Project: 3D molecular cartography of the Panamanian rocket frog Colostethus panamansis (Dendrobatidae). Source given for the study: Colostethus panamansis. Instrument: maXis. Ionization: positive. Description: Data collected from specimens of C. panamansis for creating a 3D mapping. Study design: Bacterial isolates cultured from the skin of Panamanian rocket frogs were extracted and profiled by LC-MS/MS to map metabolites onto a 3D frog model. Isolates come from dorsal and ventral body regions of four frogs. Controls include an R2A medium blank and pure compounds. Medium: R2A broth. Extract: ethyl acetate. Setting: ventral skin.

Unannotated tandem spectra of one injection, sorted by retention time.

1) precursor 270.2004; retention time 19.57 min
95.0480 (rel. int. 11) 98.0600 (rel. int. 15) 140.1080 (rel. int. 31) 167.1175 (rel. int. 23) 168.1033 (rel. int. 28) 169.0876 (rel. int. 14) 179.1158 (rel. int. 15) 180.1172 (rel. int. 10) 207.1484 (rel. int. 22) 208.1594 (rel. int. 9) 214.1295 (rel. int. 8) 224.1248 (rel. int. 10) 225.1600 (rel. int. 100) 226.1458 (rel. int. 37)

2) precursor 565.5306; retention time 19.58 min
197.0757 (rel. int. 4) 229.0462 (rel. int. 9) 281.2907 (rel. int. 18) 282.2783 (rel. int. 100) 283.2821 (rel. int. 21) 293.1320 (rel. int. 4) 299.3040 (rel. int. 19) 300.3102 (rel. int. 6) 309.3277 (rel. int. 7) 310.3116 (rel. int. 74) 311.3120 (rel. int. 22) 312.3174 (rel. int. 7) 327.3420 (rel. int. 8) 360.3219 (rel. int. 6)

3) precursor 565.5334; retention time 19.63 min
229.0463 (rel. int. 5) 281.2955 (rel. int. 17) 282.2366 (rel. int. 6) 282.2781 (rel. int. 90) 283.2824 (rel. int. 18) 299.3069 (rel. int. 18) 300.3126 (rel. int. 8) 309.3247 (rel. int. 10) 310.3082 (rel. int. 100) 311.3087 (rel. int. 19) 327.3370 (rel. int. 20) 328.3408 (rel. int. 12) 357.2053 (rel. int. 4) 563.2886 (rel. int. 3)

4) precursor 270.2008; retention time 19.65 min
99.0563 (rel. int. 4) 99.0858 (rel. int. 5) 123.1183 (rel. int. 4) 126.0928 (rel. int. 9) 139.0842 (rel. int. 4) 140.1057 (rel. int. 12) 168.1050 (rel. int. 40) 169.1047 (rel. int. 7) 187.0950 (rel. int. 4) 207.1447 (rel. int. 4) 209.1571 (rel. int. 5) 212.1399 (rel. int. 4) 225.1601 (rel. int. 100) 226.1461 (rel. int. 17)

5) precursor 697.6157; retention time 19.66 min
111.0784 (rel. int. 7) 165.1275 (rel. int. 7) 173.0753 (rel. int. 8) 235.1300 (rel. int. 8) 255.1588 (rel. int. 7) 293.2212 (rel. int. 8) 310.3116 (rel. int. 7) 326.9758 (rel. int. 6) 348.1848 (rel. int. 6) 360.3262 (rel. int. 100) 361.3292 (rel. int. 27) 533.9065 (rel. int. 6) 577.3365 (rel. int. 8) 696.0657 (rel. int. 10)

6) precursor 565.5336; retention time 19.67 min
229.0491 (rel. int. 3) 281.2937 (rel. int. 23) 282.2782 (rel. int. 100) 282.3359 (rel. int. 2) 283.2823 (rel. int. 21) 284.2819 (rel. int. 4) 299.3105 (rel. int. 6) 300.3039 (rel. int. 9) 309.3229 (rel. int. 17) 310.3098 (rel. int. 89) 311.3104 (rel. int. 17) 312.3172 (rel. int. 4) 327.3347 (rel. int. 18) 328.3423 (rel. int. 2)

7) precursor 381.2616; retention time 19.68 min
126.0928 (rel. int. 10) 150.0636 (rel. int. 12) 180.1026 (rel. int. 20) 225.1101 (rel. int. 11) 225.1595 (rel. int. 13) 232.0746 (rel. int. 11) 234.1074 (rel. int. 37) 235.1097 (rel. int. 13) 263.1406 (rel. int. 34) 279.1718 (rel. int. 21) 291.1680 (rel. int. 64) 292.1686 (rel. int. 33) 319.1415 (rel. int. 10) 336.2259 (rel. int. 100)

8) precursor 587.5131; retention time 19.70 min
103.0059 (rel. int. 47) 139.0326 (rel. int. 53) 175.1341 (rel. int. 59) 179.1476 (rel. int. 50) 186.9789 (rel. int. 48) 191.1033 (rel. int. 49) 205.1594 (rel. int. 50) 209.0739 (rel. int. 100) 211.0907 (rel. int. 65) 247.2047 (rel. int. 60) 250.1515 (rel. int. 52) 293.1794 (rel. int. 61) 306.2436 (rel. int. 47) 558.0154 (rel. int. 70)

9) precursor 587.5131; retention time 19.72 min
123.0382 (rel. int. 87) 164.9925 (rel. int. 84) 209.0877 (rel. int. 96) 251.0717 (rel. int. 78) 263.1327 (rel. int. 77) 308.1576 (rel. int. 97) 333.2759 (rel. int. 81) 340.2480 (rel. int. 99) 361.2170 (rel. int. 80) 408.2467 (rel. int. 78) 445.3698 (rel. int. 100) 543.3464 (rel. int. 79) 558.0186 (rel. int. 91) 565.4066 (rel. int. 79)

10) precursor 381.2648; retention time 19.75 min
111.0095 (rel. int. 17) 112.0760 (rel. int. 29) 121.0631 (rel. int. 18) 127.0938 (rel. int. 20) 178.1143 (rel. int. 15) 223.0565 (rel. int. 17) 225.1596 (rel. int. 23) 234.1114 (rel. int. 86) 279.1638 (rel. int. 18) 280.1752 (rel. int. 20) 291.1719 (rel. int. 100) 292.1701 (rel. int. 18) 293.1771 (rel. int. 15) 336.2269 (rel. int. 89)

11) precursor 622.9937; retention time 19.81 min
289.9425 (rel. int. 9) 309.9524 (rel. int. 7) 331.9542 (rel. int. 11) 351.9578 (rel. int. 11) 393.9697 (rel. int. 35) 413.9768 (rel. int. 16) 415.9727 (rel. int. 15) 455.9845 (rel. int. 30) 475.9917 (rel. int. 17) 477.9907 (rel. int. 59) 478.9911 (rel. int. 7) 540.0040 (rel. int. 100) 541.0092 (rel. int. 12) 558.0145 (rel. int. 45)

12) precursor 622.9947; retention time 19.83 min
274.9294 (rel. int. 6) 289.9396 (rel. int. 11) 331.9482 (rel. int. 17) 351.9545 (rel. int. 7) 391.9739 (rel. int. 6) 393.9704 (rel. int. 29) 413.9732 (rel. int. 20) 415.9673 (rel. int. 14) 455.9828 (rel. int. 25) 475.9872 (rel. int. 35) 477.9869 (rel. int. 30) 540.0015 (rel. int. 100) 541.0063 (rel. int. 10) 558.0138 (rel. int. 31)

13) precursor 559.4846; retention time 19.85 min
97.0730 (rel. int. 70) 109.1067 (rel. int. 63) 111.1201 (rel. int. 65) 225.0572 (rel. int. 70) 238.1217 (rel. int. 75) 259.2419 (rel. int. 84) 299.0624 (rel. int. 100) 351.0079 (rel. int. 66) 387.3049 (rel. int. 63) 445.1934 (rel. int. 63) 500.3757 (rel. int. 72) 516.2840 (rel. int. 77) 542.4279 (rel. int. 65) 557.4357 (rel. int. 90)

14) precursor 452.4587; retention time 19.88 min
115.0715 (rel. int. 37) 181.0447 (rel. int. 34) 200.1973 (rel. int. 100) 201.0932 (rel. int. 40) 223.0916 (rel. int. 37) 228.2249 (rel. int. 54) 250.1650 (rel. int. 34) 256.2656 (rel. int. 48) 277.1858 (rel. int. 34) 358.1965 (rel. int. 40) 358.3066 (rel. int. 39) 363.1728 (rel. int. 35) 394.3159 (rel. int. 45) 450.2728 (rel. int. 42)

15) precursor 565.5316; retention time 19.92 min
131.0079 (rel. int. 1) 281.2937 (rel. int. 15) 282.2785 (rel. int. 96) 283.2830 (rel. int. 21) 284.2829 (rel. int. 2) 299.2607 (rel. int. 2) 299.3055 (rel. int. 17) 300.3108 (rel. int. 5) 309.3253 (rel. int. 10) 310.3104 (rel. int. 100) 311.3128 (rel. int. 15) 327.3388 (rel. int. 16) 328.3408 (rel. int. 5) 547.5578 (rel. int. 1)

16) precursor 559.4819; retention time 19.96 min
117.9902 (rel. int. 73) 136.0542 (rel. int. 94) 170.1151 (rel. int. 67) 203.0716 (rel. int. 70) 223.0981 (rel. int. 80) 250.1075 (rel. int. 78) 277.1382 (rel. int. 93) 327.1229 (rel. int. 71) 357.2874 (rel. int. 70) 369.1861 (rel. int. 73) 446.2167 (rel. int. 75) 515.1217 (rel. int. 93) 539.4184 (rel. int. 66) 557.5141 (rel. int. 100)

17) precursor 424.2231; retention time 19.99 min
131.0101 (rel. int. 32) 149.0240 (rel. int. 41) 193.0458 (rel. int. 32) 199.1198 (rel. int. 28) 219.1117 (rel. int. 34) 220.0073 (rel. int. 31) 234.1261 (rel. int. 30) 236.0996 (rel. int. 38) 253.1091 (rel. int. 36) 289.1555 (rel. int. 35) 294.0644 (rel. int. 32) 298.1651 (rel. int. 52) 360.2458 (rel. int. 100) 382.2318 (rel. int. 32)

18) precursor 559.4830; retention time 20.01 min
186.1300 (rel. int. 58) 223.0627 (rel. int. 78) 225.0537 (rel. int. 100) 238.1130 (rel. int. 68) 244.9800 (rel. int. 62) 255.1190 (rel. int. 84) 267.1188 (rel. int. 59) 282.2789 (rel. int. 59) 355.0661 (rel. int. 64) 382.9960 (rel. int. 61) 443.2759 (rel. int. 60) 446.2278 (rel. int. 62) 515.3088 (rel. int. 77) 542.4196 (rel. int. 70)

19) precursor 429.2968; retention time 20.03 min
147.0070 (rel. int. 26) 149.0867 (rel. int. 24) 158.9626 (rel. int. 21) 164.9972 (rel. int. 24) 168.1144 (rel. int. 37) 175.0292 (rel. int. 34) 176.0630 (rel. int. 29) 181.1568 (rel. int. 20) 243.1691 (rel. int. 33) 298.1650 (rel. int. 100) 310.3283 (rel. int. 21) 382.2336 (rel. int. 47) 409.2619 (rel. int. 20) 427.2938 (rel. int. 87)

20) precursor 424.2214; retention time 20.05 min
152.0273 (rel. int. 11) 171.0165 (rel. int. 12) 178.0919 (rel. int. 9) 188.0334 (rel. int. 43) 262.1428 (rel. int. 13) 276.1614 (rel. int. 9) 298.1599 (rel. int. 23) 303.2576 (rel. int. 9) 333.2284 (rel. int. 16) 360.2477 (rel. int. 100) 361.2547 (rel. int. 23) 365.1935 (rel. int. 10) 365.2177 (rel. int. 12) 409.2264 (rel. int. 13)

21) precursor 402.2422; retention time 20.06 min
149.0271 (rel. int. 8) 166.0494 (rel. int. 27) 180.1310 (rel. int. 5) 215.1039 (rel. int. 5) 216.9238 (rel. int. 6) 238.1119 (rel. int. 6) 264.2405 (rel. int. 5) 292.2662 (rel. int. 26) 320.1351 (rel. int. 5) 338.2698 (rel. int. 100) 339.2720 (rel. int. 20) 347.1356 (rel. int. 5) 399.3095 (rel. int. 13) 400.3038 (rel. int. 12)

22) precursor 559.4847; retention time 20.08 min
131.0084 (rel. int. 100) 158.9637 (rel. int. 100) 216.9198 (rel. int. 89) 226.9527 (rel. int. 96) 227.9515 (rel. int. 32) 267.0020 (rel. int. 48) 291.1143 (rel. int. 30) 304.9653 (rel. int. 37) 320.2374 (rel. int. 30) 338.2587 (rel. int. 31) 382.2215 (rel. int. 43) 420.2092 (rel. int. 41) 446.2314 (rel. int. 91) 456.9492 (rel. int. 39)

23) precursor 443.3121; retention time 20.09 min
117.9879 (rel. int. 42) 131.0095 (rel. int. 17) 164.9920 (rel. int. 24) 174.0164 (rel. int. 18) 188.0265 (rel. int. 17) 195.0970 (rel. int. 24) 204.9822 (rel. int. 35) 251.0309 (rel. int. 41) 285.1323 (rel. int. 16) 298.1648 (rel. int. 32) 312.1802 (rel. int. 40) 338.2393 (rel. int. 37) 382.2340 (rel. int. 100) 441.3308 (rel. int. 27)

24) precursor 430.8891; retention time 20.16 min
108.0818 (rel. int. 7) 146.9992 (rel. int. 6) 157.0870 (rel. int. 7) 158.9641 (rel. int. 100) 163.1530 (rel. int. 6) 165.0947 (rel. int. 6) 195.0972 (rel. int. 7) 214.0414 (rel. int. 7) 226.9502 (rel. int. 42) 235.0102 (rel. int. 6) 361.2505 (rel. int. 8) 366.2073 (rel. int. 8) 428.3052 (rel. int. 22) 429.2947 (rel. int. 17)

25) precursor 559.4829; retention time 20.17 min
111.0574 (rel. int. 10) 135.0027 (rel. int. 8) 158.9631 (rel. int. 50) 164.9895 (rel. int. 9) 216.9194 (rel. int. 100) 218.9188 (rel. int. 33) 226.9508 (rel. int. 98) 243.1726 (rel. int. 9) 251.0338 (rel. int. 15) 355.1210 (rel. int. 8) 446.2341 (rel. int. 12) 517.2880 (rel. int. 8) 536.2094 (rel. int. 8) 557.4374 (rel. int. 8)

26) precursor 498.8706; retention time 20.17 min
109.1021 (rel. int. 10) 123.0406 (rel. int. 12) 158.9629 (rel. int. 70) 162.0099 (rel. int. 8) 171.0006 (rel. int. 8) 213.0105 (rel. int. 6) 217.0869 (rel. int. 7) 226.9499 (rel. int. 100) 227.0976 (rel. int. 7) 277.1202 (rel. int. 7) 303.2214 (rel. int. 6) 365.1888 (rel. int. 5) 366.2073 (rel. int. 11) 451.2607 (rel. int. 10)

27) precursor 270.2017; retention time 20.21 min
98.0613 (rel. int. 8) 123.1040 (rel. int. 4) 124.1097 (rel. int. 4) 140.1080 (rel. int. 7) 167.0788 (rel. int. 3) 167.1198 (rel. int. 14) 168.1021 (rel. int. 31) 169.0842 (rel. int. 7) 179.1217 (rel. int. 7) 207.1484 (rel. int. 16) 208.1546 (rel. int. 14) 225.1589 (rel. int. 100) 226.1428 (rel. int. 8) 230.1392 (rel. int. 10)

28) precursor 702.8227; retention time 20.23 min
158.9637 (rel. int. 30) 216.9262 (rel. int. 2) 226.9512 (rel. int. 100) 227.9494 (rel. int. 6) 231.9325 (rel. int. 2) 294.9359 (rel. int. 5) 301.0070 (rel. int. 2) 362.9243 (rel. int. 24) 375.0509 (rel. int. 2) 387.0102 (rel. int. 3) 430.9090 (rel. int. 6) 446.2218 (rel. int. 3) 698.9893 (rel. int. 3) 699.6498 (rel. int. 2)

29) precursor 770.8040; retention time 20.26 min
110.0754 (rel. int. 2) 158.9631 (rel. int. 10) 216.9272 (rel. int. 5) 226.9518 (rel. int. 100) 227.9546 (rel. int. 3) 242.9225 (rel. int. 2) 294.9418 (rel. int. 6) 362.9248 (rel. int. 15) 363.9262 (rel. int. 2) 377.2439 (rel. int. 2) 387.0062 (rel. int. 2) 430.9124 (rel. int. 13) 446.2351 (rel. int. 2) 498.9081 (rel. int. 2)

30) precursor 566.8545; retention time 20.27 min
158.9642 (rel. int. 35) 226.9505 (rel. int. 50) 227.9561 (rel. int. 3) 281.2943 (rel. int. 15) 282.2790 (rel. int. 91) 283.2803 (rel. int. 19) 299.3072 (rel. int. 19) 300.3148 (rel. int. 4) 309.3294 (rel. int. 15) 310.3111 (rel. int. 100) 311.3139 (rel. int. 20) 312.3165 (rel. int. 4) 327.3360 (rel. int. 12) 328.3405 (rel. int. 5)

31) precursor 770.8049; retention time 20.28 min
158.9637 (rel. int. 14) 198.9565 (rel. int. 2) 226.9507 (rel. int. 100) 227.9564 (rel. int. 2) 234.9009 (rel. int. 2) 251.0289 (rel. int. 2) 272.9727 (rel. int. 2) 294.9405 (rel. int. 5) 352.8910 (rel. int. 2) 362.9287 (rel. int. 25) 430.9182 (rel. int. 15) 431.0036 (rel. int. 2) 446.2342 (rel. int. 2) 498.9741 (rel. int. 2)

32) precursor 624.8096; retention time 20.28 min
158.9638 (rel. int. 9) 216.9215 (rel. int. 10) 218.9174 (rel. int. 4) 226.9513 (rel. int. 23) 415.9712 (rel. int. 2) 420.8865 (rel. int. 3) 455.9949 (rel. int. 2) 477.9926 (rel. int. 5) 540.0050 (rel. int. 12) 541.0075 (rel. int. 2) 558.0011 (rel. int. 3) 558.0298 (rel. int. 2) 622.0284 (rel. int. 100) 623.0271 (rel. int. 13)

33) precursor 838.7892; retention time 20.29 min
158.9624 (rel. int. 14) 190.9258 (rel. int. 3) 216.9198 (rel. int. 7) 226.9517 (rel. int. 100) 227.9536 (rel. int. 3) 294.9385 (rel. int. 11) 362.9274 (rel. int. 52) 363.9231 (rel. int. 3) 377.2465 (rel. int. 3) 430.9173 (rel. int. 28) 446.2358 (rel. int. 5) 498.9004 (rel. int. 8) 499.9050 (rel. int. 3) 566.8917 (rel. int. 9)

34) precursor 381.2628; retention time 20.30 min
112.0750 (rel. int. 16) 126.0909 (rel. int. 14) 157.1310 (rel. int. 10) 180.0980 (rel. int. 16) 225.1625 (rel. int. 10) 234.1112 (rel. int. 37) 236.1292 (rel. int. 13) 263.1320 (rel. int. 11) 265.1490 (rel. int. 13) 279.1722 (rel. int. 11) 291.1688 (rel. int. 86) 292.1720 (rel. int. 26) 336.2273 (rel. int. 100) 337.2281 (rel. int. 28)

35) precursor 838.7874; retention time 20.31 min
158.9643 (rel. int. 13) 216.9205 (rel. int. 3) 226.9508 (rel. int. 100) 227.9596 (rel. int. 6) 233.1711 (rel. int. 3) 294.9389 (rel. int. 6) 362.9250 (rel. int. 32) 363.9365 (rel. int. 4) 420.8688 (rel. int. 4) 430.9173 (rel. int. 30) 446.2402 (rel. int. 5) 447.2437 (rel. int. 3) 498.8961 (rel. int. 4) 566.8835 (rel. int. 3)

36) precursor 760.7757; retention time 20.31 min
158.9656 (rel. int. 22) 216.9212 (rel. int. 43) 218.9182 (rel. int. 18) 226.9502 (rel. int. 100) 227.9604 (rel. int. 7) 251.0309 (rel. int. 9) 294.9380 (rel. int. 12) 352.8974 (rel. int. 28) 354.8835 (rel. int. 5) 354.9051 (rel. int. 6) 362.9242 (rel. int. 10) 420.8797 (rel. int. 11) 422.8713 (rel. int. 5) 430.9055 (rel. int. 6)

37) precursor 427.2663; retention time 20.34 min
123.0405 (rel. int. 11) 158.9676 (rel. int. 9) 167.1063 (rel. int. 14) 177.0866 (rel. int. 10) 213.1120 (rel. int. 17) 298.1657 (rel. int. 100) 299.1654 (rel. int. 15) 327.1876 (rel. int. 9) 360.2508 (rel. int. 11) 382.2271 (rel. int. 54) 382.2740 (rel. int. 14) 383.2336 (rel. int. 10) 409.2814 (rel. int. 21) 425.2554 (rel. int. 19)

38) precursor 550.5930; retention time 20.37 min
158.9632 (rel. int. 55) 194.0170 (rel. int. 50) 216.9243 (rel. int. 45) 218.9199 (rel. int. 43) 226.9487 (rel. int. 41) 235.1592 (rel. int. 30) 282.2798 (rel. int. 100) 283.2764 (rel. int. 37) 296.2658 (rel. int. 42) 296.2946 (rel. int. 68) 298.3472 (rel. int. 48) 310.3047 (rel. int. 26) 328.3278 (rel. int. 27) 482.9937 (rel. int. 35)

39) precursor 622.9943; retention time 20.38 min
216.9221 (rel. int. 12) 226.9496 (rel. int. 33) 289.9489 (rel. int. 12) 331.9521 (rel. int. 17) 351.9647 (rel. int. 16) 393.9701 (rel. int. 30) 415.9708 (rel. int. 33) 455.9824 (rel. int. 19) 475.9925 (rel. int. 32) 477.9888 (rel. int. 39) 478.9846 (rel. int. 13) 540.0050 (rel. int. 100) 541.0109 (rel. int. 16) 558.0209 (rel. int. 30)

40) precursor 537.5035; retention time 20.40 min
140.0688 (rel. int. 5) 158.9671 (rel. int. 7) 200.9513 (rel. int. 9) 206.8869 (rel. int. 5) 216.9177 (rel. int. 9) 267.0358 (rel. int. 5) 281.2942 (rel. int. 17) 282.2767 (rel. int. 100) 283.2823 (rel. int. 21) 299.3005 (rel. int. 22) 300.3170 (rel. int. 7) 310.3141 (rel. int. 5) 409.2054 (rel. int. 6) 535.2913 (rel. int. 5)

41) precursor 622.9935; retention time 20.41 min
216.9265 (rel. int. 10) 226.9470 (rel. int. 10) 291.9339 (rel. int. 11) 331.9525 (rel. int. 16) 351.9592 (rel. int. 11) 393.9649 (rel. int. 27) 413.9743 (rel. int. 12) 415.9702 (rel. int. 13) 455.9862 (rel. int. 35) 475.9897 (rel. int. 22) 477.9881 (rel. int. 46) 478.9821 (rel. int. 11) 540.0059 (rel. int. 100) 558.0164 (rel. int. 32)

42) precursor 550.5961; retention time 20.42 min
193.0150 (rel. int. 35) 197.1188 (rel. int. 30) 207.1014 (rel. int. 29) 209.9663 (rel. int. 29) 272.9445 (rel. int. 32) 282.2835 (rel. int. 99) 283.2831 (rel. int. 52) 296.2924 (rel. int. 100) 310.3061 (rel. int. 56) 362.9127 (rel. int. 31) 380.9745 (rel. int. 30) 427.2543 (rel. int. 51) 428.2553 (rel. int. 43) 548.4240 (rel. int. 32)

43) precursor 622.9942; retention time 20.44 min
289.9463 (rel. int. 7) 309.9492 (rel. int. 6) 331.9536 (rel. int. 13) 393.9695 (rel. int. 24) 413.9744 (rel. int. 16) 415.9712 (rel. int. 12) 455.9869 (rel. int. 14) 475.9942 (rel. int. 17) 477.9897 (rel. int. 48) 496.0012 (rel. int. 9) 540.0052 (rel. int. 100) 541.0113 (rel. int. 9) 558.0151 (rel. int. 41) 559.0090 (rel. int. 7)

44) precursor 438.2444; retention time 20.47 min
98.0607 (rel. int. 9) 147.0919 (rel. int. 100) 148.0948 (rel. int. 12) 166.0493 (rel. int. 27) 167.0515 (rel. int. 8) 184.0609 (rel. int. 84) 185.0598 (rel. int. 10) 194.0776 (rel. int. 7) 275.1791 (rel. int. 8) 286.8774 (rel. int. 8) 292.1895 (rel. int. 64) 293.1942 (rel. int. 14) 342.2332 (rel. int. 7) 408.2602 (rel. int. 11)

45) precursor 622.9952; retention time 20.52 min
331.9518 (rel. int. 8) 351.9595 (rel. int. 10) 393.9671 (rel. int. 23) 413.9761 (rel. int. 16) 415.9709 (rel. int. 15) 455.9853 (rel. int. 20) 457.9818 (rel. int. 7) 475.9924 (rel. int. 19) 477.9869 (rel. int. 38) 478.9875 (rel. int. 5) 540.0030 (rel. int. 100) 541.0098 (rel. int. 10) 558.0141 (rel. int. 32) 559.0152 (rel. int. 5)

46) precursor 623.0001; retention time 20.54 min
287.9489 (rel. int. 9) 311.9479 (rel. int. 8) 331.9490 (rel. int. 12) 351.9655 (rel. int. 6) 393.9690 (rel. int. 26) 413.9741 (rel. int. 15) 415.9734 (rel. int. 11) 455.9839 (rel. int. 23) 457.9755 (rel. int. 11) 475.9898 (rel. int. 23) 477.9890 (rel. int. 39) 540.0035 (rel. int. 100) 541.0074 (rel. int. 12) 558.0165 (rel. int. 39)

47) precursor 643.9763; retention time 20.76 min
336.3402 (rel. int. 100) 395.8587 (rel. int. 68) 397.7191 (rel. int. 80) 399.7942 (rel. int. 67) 415.0696 (rel. int. 84) 453.7027 (rel. int. 96) 458.7776 (rel. int. 80) 491.8188 (rel. int. 67) 523.6233 (rel. int. 89) 533.7745 (rel. int. 69) 551.8085 (rel. int. 93) 569.3268 (rel. int. 64) 602.0210 (rel. int. 75) 622.0355 (rel. int. 84)

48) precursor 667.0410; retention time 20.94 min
305.1689 (rel. int. 4) 349.0612 (rel. int. 6) 356.2328 (rel. int. 4) 387.9265 (rel. int. 4) 413.7023 (rel. int. 4) 526.7242 (rel. int. 4) 540.0120 (rel. int. 11) 553.6252 (rel. int. 4) 558.0180 (rel. int. 8) 564.6841 (rel. int. 4) 565.7305 (rel. int. 5) 592.7660 (rel. int. 4) 622.0312 (rel. int. 100) 623.0222 (rel. int. 11)

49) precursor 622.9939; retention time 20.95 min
289.9464 (rel. int. 6) 329.9600 (rel. int. 6) 331.9564 (rel. int. 15) 351.9611 (rel. int. 8) 393.9730 (rel. int. 18) 413.9820 (rel. int. 17) 415.9727 (rel. int. 15) 455.9893 (rel. int. 19) 457.9864 (rel. int. 6) 475.9954 (rel. int. 26) 477.9908 (rel. int. 33) 540.0063 (rel. int. 100) 541.0112 (rel. int. 10) 558.0185 (rel. int. 29)

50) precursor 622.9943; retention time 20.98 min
287.9466 (rel. int. 6) 289.9422 (rel. int. 6) 290.9294 (rel. int. 6) 331.9518 (rel. int. 13) 351.9594 (rel. int. 9) 393.9697 (rel. int. 21) 413.9763 (rel. int. 15) 415.9732 (rel. int. 14) 455.9854 (rel. int. 18) 475.9931 (rel. int. 24) 477.9890 (rel. int. 39) 540.0062 (rel. int. 100) 541.0087 (rel. int. 12) 558.0175 (rel. int. 33)
